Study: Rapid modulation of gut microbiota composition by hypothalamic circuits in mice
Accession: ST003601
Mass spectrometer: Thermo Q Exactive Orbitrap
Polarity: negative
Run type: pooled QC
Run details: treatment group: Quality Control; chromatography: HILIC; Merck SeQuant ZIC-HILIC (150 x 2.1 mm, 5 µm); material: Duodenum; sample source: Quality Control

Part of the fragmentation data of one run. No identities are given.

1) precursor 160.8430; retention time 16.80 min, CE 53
m/z (Th)	Int.
75.083	16.3
84.058	17.1
91.990	23.9
160.844	100.0

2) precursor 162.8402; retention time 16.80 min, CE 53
m/z (Th)	Int.
54.069	23.0
61.988	48.6
91.992	38.6
162.841	100.0

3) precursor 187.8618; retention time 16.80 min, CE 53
m/z (Th)	Int.
58.916	13.2
61.988	100.0
83.914	11.0
97.909	12.9
101.087	12.0
141.869	69.1
148.009	13.6
159.880	51.1
166.016	13.1

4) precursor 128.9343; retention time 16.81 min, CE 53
m/z (Th)	Int.
54.333	24.9
66.537	26.0
68.645	26.6
71.214	24.5
83.809	27.8
84.944	100.0
90.302	28.1
91.990	36.3
98.007	29.0
124.654	25.8

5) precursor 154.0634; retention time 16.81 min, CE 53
m/z (Th)	Int.
91.992	83.8
93.047	96.2
137.037	72.6
154.064	100.0

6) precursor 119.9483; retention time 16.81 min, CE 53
m/z (Th)	Int.
61.988	100.0
63.527	13.1
64.854	13.4
110.134	13.9

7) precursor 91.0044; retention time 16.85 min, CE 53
m/z (Th)	Int.
53.640	83.2
58.704	82.2
62.413	72.8
63.427	77.7
68.179	100.0
87.222	81.5

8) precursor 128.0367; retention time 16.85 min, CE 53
m/z (Th)	Int.
51.824	4.4
51.884	4.5
67.662	4.8
78.156	4.8
82.145	4.5
91.993	7.1
128.037	100.0

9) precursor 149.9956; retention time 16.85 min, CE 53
m/z (Th)	Int.
56.532	100.0
59.721	89.8
69.088	96.6

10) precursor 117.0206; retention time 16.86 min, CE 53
m/z (Th)	Int.
56.591	9.6
58.238	11.5
71.733	11.8
73.030	100.0
91.991	22.6
96.198	11.1
117.021	31.9

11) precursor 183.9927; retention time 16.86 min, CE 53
m/z (Th)	Int.
50.970	8.8
68.996	100.0
69.027	11.4
69.999	49.0
106.874	12.2
109.125	10.4
112.988	22.6
113.991	25.1
115.965	11.9

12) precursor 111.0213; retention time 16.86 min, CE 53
m/z (Th)	Int.
53.463	42.4
67.769	50.1
73.298	54.8
76.294	48.0
79.213	58.7
91.035	56.7
91.992	100.0
111.021	72.4

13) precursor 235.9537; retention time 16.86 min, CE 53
m/z (Th)	Int.
54.906	6.2
60.043	6.1
61.988	100.0
132.935	8.2
174.850	7.4

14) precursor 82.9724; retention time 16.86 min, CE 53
m/z (Th)	Int.
54.926	100.0
55.067	93.6
65.989	90.8

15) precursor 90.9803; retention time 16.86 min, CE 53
m/z (Th)	Int.
62.153	99.9
86.534	100.0

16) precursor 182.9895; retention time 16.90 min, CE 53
m/z (Th)	Int.
68.996	100.0
112.987	26.2

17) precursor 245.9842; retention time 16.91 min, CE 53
m/z (Th)	Int.
61.988	100.0
84.224	5.1
118.672	4.4
142.165	4.2

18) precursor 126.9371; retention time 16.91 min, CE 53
m/z (Th)	Int.
54.903	12.3
82.947	100.0
91.841	13.4
91.992	18.9
118.736	12.1

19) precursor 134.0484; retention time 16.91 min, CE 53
m/z (Th)	Int.
56.045	14.2
91.990	31.5
92.027	23.2
100.076	14.6
107.038	58.1
134.049	100.0

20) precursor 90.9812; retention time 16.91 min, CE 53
m/z (Th)	Int.
53.977	73.8
85.469	100.0

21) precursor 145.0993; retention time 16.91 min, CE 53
m/z (Th)	Int.
67.313	40.2
88.393	34.6
91.991	93.2
116.717	40.8
120.629	46.0
145.101	100.0

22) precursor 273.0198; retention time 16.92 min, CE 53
m/z (Th)	Int.
68.996	100.0
89.025	25.1
91.992	29.2
112.987	24.5
216.084	24.6

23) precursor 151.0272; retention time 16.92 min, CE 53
m/z (Th)	Int.
50.036	57.0
52.362	71.4
62.300	67.4
63.698	80.1
82.386	93.6
86.924	83.8
97.209	82.3
104.276	100.0
108.770	87.5

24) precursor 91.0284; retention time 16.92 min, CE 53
m/z (Th)	Int.
52.032	72.9
52.974	74.9
60.002	80.0
62.979	94.7
62.996	91.1
69.075	100.0
74.028	78.2
82.949	73.8
83.063	78.1
89.063	87.7

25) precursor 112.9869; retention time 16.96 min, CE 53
m/z (Th)	Int.
68.996	100.0

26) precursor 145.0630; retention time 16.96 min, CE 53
m/z (Th)	Int.
50.961	38.7
80.915	42.5
83.033	37.5
91.988	70.9
91.993	100.0
111.843	41.2

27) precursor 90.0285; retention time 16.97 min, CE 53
m/z (Th)	Int.
51.686	35.6
70.364	48.0
90.028	100.0

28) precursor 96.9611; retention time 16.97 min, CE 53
m/z (Th)	Int.
76.953	6.8
78.960	51.1
79.958	30.3
84.887	7.3
91.989	9.5
91.994	12.2
96.961	100.0

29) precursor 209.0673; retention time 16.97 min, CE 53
m/z (Th)	Int.
54.418	46.9
60.453	56.8
61.715	56.2
61.988	100.0
65.143	56.1
91.990	79.7
100.570	57.7
118.849	61.9
122.324	63.2
148.417	66.3

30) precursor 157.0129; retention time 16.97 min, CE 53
m/z (Th)	Int.
60.521	20.4
63.994	24.4
90.375	28.1
91.992	100.0

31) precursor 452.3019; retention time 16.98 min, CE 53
m/z (Th)	Int.
56.975	19.4
62.018	22.7
91.992	100.0
242.227	29.1

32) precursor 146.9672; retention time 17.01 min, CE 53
m/z (Th)	Int.
61.988	100.0

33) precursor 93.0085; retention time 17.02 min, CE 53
m/z (Th)	Int.
86.955	100.0

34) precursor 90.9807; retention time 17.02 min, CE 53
m/z (Th)	Int.
52.892	72.5
54.464	84.2
65.959	74.3
67.793	89.8
69.772	93.3
74.656	89.9
75.913	100.0
85.788	87.7

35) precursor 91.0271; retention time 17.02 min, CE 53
m/z (Th)	Int.
55.724	85.1
58.048	85.4
73.387	89.6
74.787	94.0
79.576	100.0

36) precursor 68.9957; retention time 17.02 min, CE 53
m/z (Th)	Int.
53.594	83.7
55.682	92.6
57.466	93.6
59.321	94.6
62.397	100.0
62.646	95.7

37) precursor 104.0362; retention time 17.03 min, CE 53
m/z (Th)	Int.
62.997	40.2
72.009	40.5
74.025	100.0
91.990	61.7

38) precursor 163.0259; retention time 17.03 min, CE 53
m/z (Th)	Int.
61.988	100.0
65.466	51.6
73.415	42.8
92.677	48.6
96.143	52.2
98.151	45.8
100.777	56.1
103.541	49.4
106.713	49.9
108.778	44.8

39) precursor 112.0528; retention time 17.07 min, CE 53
m/z (Th)	Int.
54.729	2.8
56.441	3.1
59.395	2.6
74.197	3.0
106.261	3.3
112.053	100.0

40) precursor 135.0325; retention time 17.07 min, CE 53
m/z (Th)	Int.
65.014	40.9
66.010	19.7
88.900	6.3
89.025	33.2
92.026	100.0
135.033	95.4

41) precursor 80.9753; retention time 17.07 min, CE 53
m/z (Th)	Int.
50.267	85.6
51.995	100.0

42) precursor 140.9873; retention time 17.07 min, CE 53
m/z (Th)	Int.
50.815	75.7
51.103	61.6
54.525	75.0
70.728	73.3
87.322	67.8
91.990	100.0
94.161	71.5
97.586	81.0
122.089	80.2
124.225	75.7

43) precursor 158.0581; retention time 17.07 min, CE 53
m/z (Th)	Int.
50.883	15.5
61.988	100.0
80.484	17.2
88.692	17.8
112.053	49.9

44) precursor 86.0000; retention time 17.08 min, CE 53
m/z (Th)	Int.
56.518	32.3
66.683	38.5
86.000	100.0

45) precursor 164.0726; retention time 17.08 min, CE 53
m/z (Th)	Int.
60.343	79.7
71.844	97.9
81.732	81.6
87.569	81.0
91.988	83.3
91.993	86.2
111.595	87.3
111.604	100.0
129.447	96.0
147.939	86.6

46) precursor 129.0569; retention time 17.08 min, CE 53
m/z (Th)	Int.
60.075	29.2
69.245	30.6
70.410	31.7
71.176	31.2
71.585	36.5
74.312	37.2
84.944	100.0

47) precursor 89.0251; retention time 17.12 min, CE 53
m/z (Th)	Int.
58.561	1.8
71.014	2.7
81.135	2.1
89.025	100.0

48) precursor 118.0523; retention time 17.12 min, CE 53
m/z (Th)	Int.
58.914	33.8
58.928	35.4
72.009	76.5
74.025	100.0
91.989	64.2
91.994	45.3

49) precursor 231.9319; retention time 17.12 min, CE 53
m/z (Th)	Int.
61.988	30.5
88.971	25.6
91.990	57.7
99.927	100.0
115.921	25.9
214.253	33.0

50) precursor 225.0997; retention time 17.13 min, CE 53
m/z (Th)	Int.
56.904	24.6
59.978	25.0
61.989	32.3
80.039	26.6
81.046	100.0
87.057	53.1
91.992	63.3
110.074	52.1
225.101	50.1

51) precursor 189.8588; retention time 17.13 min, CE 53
m/z (Th)	Int.
60.047	7.5
61.988	100.0
91.990	20.0
139.906	8.5
143.867	50.3
161.877	28.2

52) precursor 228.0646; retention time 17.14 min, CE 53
m/z (Th)	Int.
78.960	70.6
84.919	66.3
91.988	82.3
91.993	100.0

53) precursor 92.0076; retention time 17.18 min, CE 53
m/z (Th)	Int.
61.689	100.0

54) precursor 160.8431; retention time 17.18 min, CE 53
m/z (Th)	Int.
73.101	12.5
73.959	14.8
88.073	14.1
160.844	100.0

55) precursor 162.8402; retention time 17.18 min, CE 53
m/z (Th)	Int.
61.989	29.4
83.060	15.8
91.992	16.8
111.982	17.2
162.840	100.0

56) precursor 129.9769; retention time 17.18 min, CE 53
m/z (Th)	Int.
56.952	4.3
61.988	100.0
66.020	5.1
69.034	4.8
91.991	8.6

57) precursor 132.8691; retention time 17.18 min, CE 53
m/z (Th)	Int.
68.996	58.0
71.014	60.3
102.850	14.4
109.141	14.1
115.005	81.8
132.869	100.0

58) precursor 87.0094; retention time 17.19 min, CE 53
m/z (Th)	Int.
60.472	83.0
61.061	95.6
61.783	99.5
62.647	100.0
67.713	90.9

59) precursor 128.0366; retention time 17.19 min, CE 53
m/z (Th)	Int.
70.133	28.2
70.815	31.8
80.165	33.8
80.457	33.3
84.944	100.0
91.254	37.7
115.352	34.9

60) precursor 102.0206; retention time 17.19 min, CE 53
m/z (Th)	Int.
54.463	76.1
56.675	80.5
60.726	78.1
66.982	92.2
87.784	100.0

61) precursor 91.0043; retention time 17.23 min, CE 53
m/z (Th)	Int.
53.363	73.9
54.670	100.0
71.469	81.0
71.579	78.0

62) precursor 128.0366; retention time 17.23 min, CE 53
m/z (Th)	Int.
53.920	5.5
91.992	11.5
98.906	6.4
128.037	100.0

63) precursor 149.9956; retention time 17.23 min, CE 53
m/z (Th)	Int.
62.862	61.2
91.993	100.0
111.002	65.3
134.617	63.8

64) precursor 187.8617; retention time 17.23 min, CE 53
m/z (Th)	Int.
61.988	100.0
141.869	54.9
159.880	39.8
172.181	5.5

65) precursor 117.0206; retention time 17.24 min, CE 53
m/z (Th)	Int.
73.030	100.0
88.983	9.5
91.987	10.3
117.021	23.2

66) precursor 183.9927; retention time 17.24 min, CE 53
m/z (Th)	Int.
68.996	100.0
69.999	50.4
91.991	26.2
113.990	14.9

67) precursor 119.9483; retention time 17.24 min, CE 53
m/z (Th)	Int.
61.988	100.0
87.034	8.6
91.991	11.7
114.863	9.7

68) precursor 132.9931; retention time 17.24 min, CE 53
m/z (Th)	Int.
68.996	60.9
71.014	82.1
104.126	14.2
115.005	100.0

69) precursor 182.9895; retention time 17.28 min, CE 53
m/z (Th)	Int.
68.996	100.0
112.987	23.6

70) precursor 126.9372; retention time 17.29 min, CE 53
m/z (Th)	Int.
50.105	10.6
50.350	11.6
70.023	13.7
70.702	12.7
82.946	100.0
84.214	15.2

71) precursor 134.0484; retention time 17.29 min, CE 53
m/z (Th)	Int.
92.026	28.5
107.038	51.6
130.061	15.3
134.049	100.0

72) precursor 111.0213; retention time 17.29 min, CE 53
m/z (Th)	Int.
52.943	26.4
62.936	29.7
78.959	51.9
111.021	100.0

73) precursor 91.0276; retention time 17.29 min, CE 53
m/z (Th)	Int.
51.564	73.4
55.272	100.0

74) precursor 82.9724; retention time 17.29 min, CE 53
m/z (Th)	Int.
53.759	92.3
58.009	100.0
59.362	82.0

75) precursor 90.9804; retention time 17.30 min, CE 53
m/z (Th)	Int.
63.482	100.0

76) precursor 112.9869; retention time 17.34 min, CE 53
m/z (Th)	Int.
68.996	100.0

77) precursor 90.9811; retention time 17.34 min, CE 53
m/z (Th)	Int.
54.461	63.4
56.808	68.0
58.599	67.5
61.718	75.3
74.355	100.0
82.894	77.5
83.956	97.2
84.083	68.8

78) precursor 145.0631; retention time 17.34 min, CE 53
m/z (Th)	Int.
52.698	83.3
54.293	77.4
56.272	95.1
56.781	91.4
73.140	92.3
114.768	88.1
132.109	100.0

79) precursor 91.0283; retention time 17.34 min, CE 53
m/z (Th)	Int.
50.460	82.3
51.089	76.7
53.698	80.1
53.960	100.0
56.044	88.1
68.468	92.6
75.447	84.5

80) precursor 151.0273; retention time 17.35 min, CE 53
m/z (Th)	Int.
57.875	36.7
73.213	36.0
78.562	41.1
91.990	48.9
107.050	40.0
151.028	100.0

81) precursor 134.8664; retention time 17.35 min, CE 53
m/z (Th)	Int.
50.028	4.8
55.045	5.1
63.081	6.5
65.014	51.7
66.010	23.0
89.025	20.6
92.026	100.0
134.867	30.6

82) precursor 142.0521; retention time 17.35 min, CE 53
m/z (Th)	Int.
64.868	68.8
70.078	70.0
71.551	69.1
87.371	100.0
91.990	86.9

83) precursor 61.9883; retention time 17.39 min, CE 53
m/z (Th)	Int.
61.988	100.0

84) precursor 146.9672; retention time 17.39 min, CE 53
m/z (Th)	Int.
61.988	100.0

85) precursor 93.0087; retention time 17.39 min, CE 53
m/z (Th)	Int.
61.505	94.0
67.487	98.8
82.378	100.0
83.208	91.7
84.747	91.0
89.467	97.9

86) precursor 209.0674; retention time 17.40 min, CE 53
m/z (Th)	Int.
57.202	63.3
62.589	72.1
74.218	77.5
91.991	100.0
99.008	68.0
108.502	71.3
146.481	72.5
195.081	86.2

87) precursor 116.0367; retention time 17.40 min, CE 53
m/z (Th)	Int.
56.662	97.1
69.874	88.8
114.350	100.0

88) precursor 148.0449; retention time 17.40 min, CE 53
m/z (Th)	Int.
50.096	73.8
50.865	58.2
53.026	48.4
80.722	61.9
91.993	100.0

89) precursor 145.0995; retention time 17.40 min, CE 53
m/z (Th)	Int.
52.424	68.5
59.636	71.8
60.789	92.9
62.811	85.1
77.731	100.0
83.734	76.9
140.128	82.9

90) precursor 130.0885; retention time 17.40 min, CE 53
m/z (Th)	Int.
54.049	4.8
61.988	100.0
91.992	13.6
130.090	8.9

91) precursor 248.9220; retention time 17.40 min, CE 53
m/z (Th)	Int.
91.993	68.2
99.927	100.0
139.159	56.3
146.147	52.9
206.244	64.9

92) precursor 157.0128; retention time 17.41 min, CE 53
m/z (Th)	Int.
51.800	37.9
54.165	32.5
77.809	42.0
81.584	37.0
89.025	100.0
90.786	44.5
91.990	60.2
114.870	41.8

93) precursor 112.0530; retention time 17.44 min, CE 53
m/z (Th)	Int.
53.972	2.2
72.177	2.9
88.749	2.9
91.992	4.4
92.788	3.1
112.053	100.0

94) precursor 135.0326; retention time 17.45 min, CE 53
m/z (Th)	Int.
63.027	5.8
63.901	5.5
65.015	37.7
66.010	22.4
89.025	20.7
92.026	100.0
116.887	6.6
135.033	76.7

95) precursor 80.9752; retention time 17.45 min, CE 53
m/z (Th)	Int.
51.189	94.5
51.212	91.7
55.077	88.2
60.026	81.2
68.724	92.3
78.975	100.0

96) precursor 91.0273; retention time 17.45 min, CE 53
m/z (Th)	Int.
51.190	92.1
54.488	70.5
60.458	76.9
62.498	75.5
63.615	86.6
64.680	100.0
70.164	78.9
72.833	88.8

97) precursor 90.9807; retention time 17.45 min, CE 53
m/z (Th)	Int.
51.262	93.0
57.242	100.0
58.917	83.0
66.105	84.8
70.416	98.3

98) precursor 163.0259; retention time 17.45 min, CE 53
m/z (Th)	Int.
61.988	100.0
91.992	42.4
132.061	31.4
143.932	31.3

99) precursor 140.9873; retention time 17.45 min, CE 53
m/z (Th)	Int.
64.883	90.5
70.234	86.3
99.069	100.0
132.865	92.0

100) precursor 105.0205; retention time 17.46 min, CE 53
m/z (Th)	Int.
50.857	13.8
59.014	100.0
60.743	12.4
68.943	13.9

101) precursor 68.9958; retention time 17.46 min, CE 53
m/z (Th)	Int.
53.014	100.0
53.380	86.9
55.800	81.9
60.047	88.2

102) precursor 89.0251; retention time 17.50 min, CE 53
m/z (Th)	Int.
71.014	2.8
74.032	1.9
74.288	2.3
89.025	100.0

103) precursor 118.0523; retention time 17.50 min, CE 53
m/z (Th)	Int.
65.048	33.4
72.009	53.8
74.025	100.0
91.991	75.6
109.102	37.4
118.053	64.8

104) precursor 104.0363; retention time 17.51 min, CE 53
m/z (Th)	Int.
63.575	64.4
74.025	100.0
87.751	67.5
92.600	61.0

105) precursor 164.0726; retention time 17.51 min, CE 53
m/z (Th)	Int.
86.394	91.7
90.255	100.0
108.857	87.3

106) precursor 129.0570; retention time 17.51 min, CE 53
m/z (Th)	Int.
50.981	20.0
84.944	100.0
111.062	28.5
118.009	25.3

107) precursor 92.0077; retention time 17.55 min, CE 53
m/z (Th)	Int.
50.315	72.8
51.396	68.7
54.306	70.9
59.251	71.6
62.479	100.0
64.369	71.3
75.666	75.9
77.719	80.9
85.583	97.0

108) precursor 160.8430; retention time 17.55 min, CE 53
m/z (Th)	Int.
76.990	8.1
91.991	14.9
126.010	8.4
160.843	100.0

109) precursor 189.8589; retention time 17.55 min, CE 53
m/z (Th)	Int.
61.988	100.0
137.130	4.2
143.866	49.3
161.877	44.7
189.860	7.4

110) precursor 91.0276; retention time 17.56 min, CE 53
m/z (Th)	Int.
53.583	74.9
60.099	85.9
62.963	81.2
66.551	83.3
77.217	100.0
78.822	78.1
83.599	88.5

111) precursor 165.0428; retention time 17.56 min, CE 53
m/z (Th)	Int.
55.923	34.6
70.061	31.9
78.960	100.0
79.069	34.5
93.939	35.4
96.961	38.9
116.954	39.4
120.039	36.7
145.929	43.8

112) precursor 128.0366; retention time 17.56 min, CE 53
m/z (Th)	Int.
52.694	4.9
61.988	100.0
75.226	5.1
76.526	7.4
91.990	14.2
116.790	5.8
121.958	7.1

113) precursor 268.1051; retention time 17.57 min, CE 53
m/z (Th)	Int.
91.990	100.0
91.996	54.7
157.846	53.4
203.871	69.9
218.238	55.8
219.998	50.0
252.723	71.3

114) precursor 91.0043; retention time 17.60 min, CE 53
m/z (Th)	Int.
50.494	94.0
51.696	89.6
52.597	82.0
53.327	90.8
57.482	100.0

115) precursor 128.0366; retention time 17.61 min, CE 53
m/z (Th)	Int.
87.340	3.7
90.832	4.3
91.989	4.8
91.994	3.8
99.392	3.9
119.308	3.7
123.335	3.4
128.037	100.0

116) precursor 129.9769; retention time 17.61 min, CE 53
m/z (Th)	Int.
61.988	100.0
71.497	4.9

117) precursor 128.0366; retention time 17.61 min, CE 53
m/z (Th)	Int.
52.392	15.7
53.212	18.3
57.742	17.5
59.831	20.9
84.944	100.0
88.573	21.2
91.134	19.9

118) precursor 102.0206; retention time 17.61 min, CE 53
m/z (Th)	Int.
54.113	50.5
55.691	44.8
56.870	41.8
71.263	47.4
84.369	61.8
91.990	100.0
95.446	52.5
